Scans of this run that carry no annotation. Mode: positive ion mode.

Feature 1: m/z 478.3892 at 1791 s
307.278 / 71, 335.112 / 74, 348.296 / 79, 365.201 / 82, 377.286 / 71, 391.304 / 109, 393.052 / 201, 415.305 / 64, 416.365 / 77, 417.332 / 125, 418.213 / 293, 419.179 / 349, 420.211 / 181, 421.274 / 215, 433.360 / 62, 435.296 / 127, 437.195 / 89, 442.304 / 82, 443.335 / 286, 460.365 / 722, 461.294 / 1000, 469.680 / 111

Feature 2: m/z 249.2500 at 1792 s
118.117 / 272, 132.145 / 1000, 189.069 / 21, 207.161 / 21, 231.173 / 118

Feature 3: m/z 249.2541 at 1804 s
118.139 / 273, 132.138 / 1000, 231.142 / 101

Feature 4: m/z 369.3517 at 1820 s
135.078 / 503, 147.113 / 473, 149.143 / 463, 161.130 / 853, 163.143 / 197, 175.193 / 575, 189.145 / 656, 203.167 / 584, 205.215 / 298, 215.157 / 441, 217.169 / 275, 219.199 / 341, 229.181 / 426, 233.201 / 767, 243.241 / 1000, 247.264 / 271, 257.203 / 732, 259.228 / 670, 273.261 / 499, 285.288 / 190, 287.251 / 776, 313.276 / 222

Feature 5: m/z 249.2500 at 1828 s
118.157 / 270, 132.123 / 1000, 231.190 / 104

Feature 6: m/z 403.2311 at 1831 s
283.264 / 1000, 284.267 / 236, 384.229 / 66, 385.231 / 21

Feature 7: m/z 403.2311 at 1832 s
255.171 / 25, 273.100 / 23, 283.299 / 1000, 284.281 / 287, 313.313 / 24, 329.130 / 358, 343.234 / 57, 344.941 / 39, 357.283 / 21, 361.220 / 50, 367.364 / 23, 384.330 / 63, 385.319 / 190, 386.270 / 60

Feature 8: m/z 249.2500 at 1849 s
118.104 / 274, 132.098 / 1000, 207.090 / 22, 231.165 / 114

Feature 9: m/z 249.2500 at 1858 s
118.134 / 296, 132.108 / 1000, 231.181 / 129

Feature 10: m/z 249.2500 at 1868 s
118.125 / 282, 132.173 / 1000, 207.188 / 26, 231.183 / 103

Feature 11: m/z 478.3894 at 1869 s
348.230 / 31, 349.212 / 32, 361.227 / 27, 389.276 / 27, 391.192 / 36, 393.256 / 98, 404.361 / 29, 417.417 / 38, 418.236 / 124, 419.234 / 151, 420.175 / 51, 421.217 / 71, 432.382 / 27, 433.349 / 36, 434.247 / 35, 435.322 / 28, 442.507 / 37, 443.281 / 100, 460.388 / 327, 461.337 / 387, 469.725 / 42, 478.383 / 1000

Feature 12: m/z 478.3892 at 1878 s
337.327 / 96, 348.250 / 107, 377.362 / 94, 391.329 / 93, 393.127 / 211, 394.170 / 112, 404.247 / 79, 415.216 / 142, 417.441 / 160, 418.282 / 361, 419.275 / 247, 420.331 / 201, 421.312 / 198, 434.305 / 128, 435.323 / 125, 442.376 / 121, 443.271 / 266, 459.447 / 241, 460.347 / 826, 461.277 / 1000, 469.304 / 95, 470.129 / 81

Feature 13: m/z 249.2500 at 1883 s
118.121 / 285, 132.080 / 1000, 189.141 / 25, 231.158 / 120

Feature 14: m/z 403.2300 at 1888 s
269.196 / 21, 271.178 / 20, 273.195 / 23, 283.252 / 1000, 284.263 / 372, 329.090 / 374, 343.215 / 51, 345.047 / 35, 357.245 / 23, 361.251 / 50, 367.445 / 25, 384.291 / 62, 385.265 / 184, 386.173 / 52

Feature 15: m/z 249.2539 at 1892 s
118.146 / 293, 132.112 / 1000, 189.039 / 22, 203.166 / 24, 207.106 / 23, 231.111 / 119

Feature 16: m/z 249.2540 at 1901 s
118.132 / 277, 132.148 / 1000, 189.080 / 29, 207.166 / 26, 231.141 / 122

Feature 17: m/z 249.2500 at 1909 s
118.141 / 274, 132.146 / 1000, 189.108 / 21, 203.211 / 27, 231.160 / 103

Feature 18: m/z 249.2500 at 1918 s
118.140 / 238, 132.143 / 1000, 189.093 / 23, 203.104 / 24, 231.146 / 123

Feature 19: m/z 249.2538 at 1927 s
118.107 / 267, 132.119 / 1000, 189.088 / 22, 203.139 / 23, 231.176 / 117

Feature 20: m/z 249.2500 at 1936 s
118.123 / 304, 132.109 / 1000, 231.152 / 122

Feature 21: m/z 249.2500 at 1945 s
118.144 / 299, 132.084 / 1000, 189.083 / 25, 203.215 / 23, 231.205 / 133

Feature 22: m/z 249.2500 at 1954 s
118.105 / 255, 132.087 / 1000, 189.154 / 27, 207.190 / 24, 231.123 / 109

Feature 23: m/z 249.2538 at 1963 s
118.134 / 286, 132.090 / 1000, 189.120 / 22, 203.121 / 23, 231.147 / 117

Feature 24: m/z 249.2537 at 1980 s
118.138 / 302, 132.125 / 1000, 189.099 / 29, 231.204 / 126

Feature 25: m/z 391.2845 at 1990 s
113.092 / 211, 148.990 / 656, 149.978 / 335, 167.106 / 77, 168.082 / 65, 195.166 / 48, 260.251 / 23, 261.195 / 53, 262.105 / 94, 279.141 / 350, 280.137 / 566, 280.804 / 24, 307.084 / 22, 332.191 / 108, 333.207 / 24, 333.999 / 24, 356.348 / 25, 357.121 / 35, 373.437 / 33, 374.310 / 232, 375.182 / 130, 391.288 / 1000

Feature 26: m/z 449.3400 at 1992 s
141.104 / 132, 239.250 / 121, 289.276 / 104, 290.297 / 102, 291.142 / 149, 309.273 / 77, 319.247 / 94, 335.120 / 324, 349.217 / 97, 361.308 / 147, 367.285 / 105, 369.401 / 98, 387.358 / 82, 389.186 / 338, 390.198 / 63, 391.159 / 263, 403.328 / 97, 405.254 / 100, 413.359 / 153, 430.653 / 142, 431.350 / 1000, 432.245 / 195

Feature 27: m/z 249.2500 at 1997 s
118.132 / 254, 132.152 / 1000, 189.153 / 27, 203.188 / 21, 207.203 / 20, 231.137 / 117

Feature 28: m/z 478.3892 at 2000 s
305.084 / 69, 347.285 / 62, 348.346 / 65, 361.307 / 64, 391.244 / 106, 393.269 / 134, 405.353 / 66, 415.285 / 95, 417.327 / 85, 418.248 / 238, 419.205 / 317, 420.204 / 144, 421.202 / 167, 434.258 / 95, 435.300 / 129, 437.213 / 106, 442.372 / 113, 443.276 / 211, 459.499 / 213, 460.399 / 793, 461.288 / 1000, 469.379 / 125

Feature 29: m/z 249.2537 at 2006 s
118.080 / 289, 132.094 / 1000, 189.051 / 33, 203.096 / 24, 231.158 / 101

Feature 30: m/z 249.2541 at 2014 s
118.136 / 276, 132.152 / 1000, 189.134 / 25, 231.169 / 119

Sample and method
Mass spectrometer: LTQ Velos ETD
Run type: pooled QC
Method: LC-MS/MS lipidomics positive mode
Data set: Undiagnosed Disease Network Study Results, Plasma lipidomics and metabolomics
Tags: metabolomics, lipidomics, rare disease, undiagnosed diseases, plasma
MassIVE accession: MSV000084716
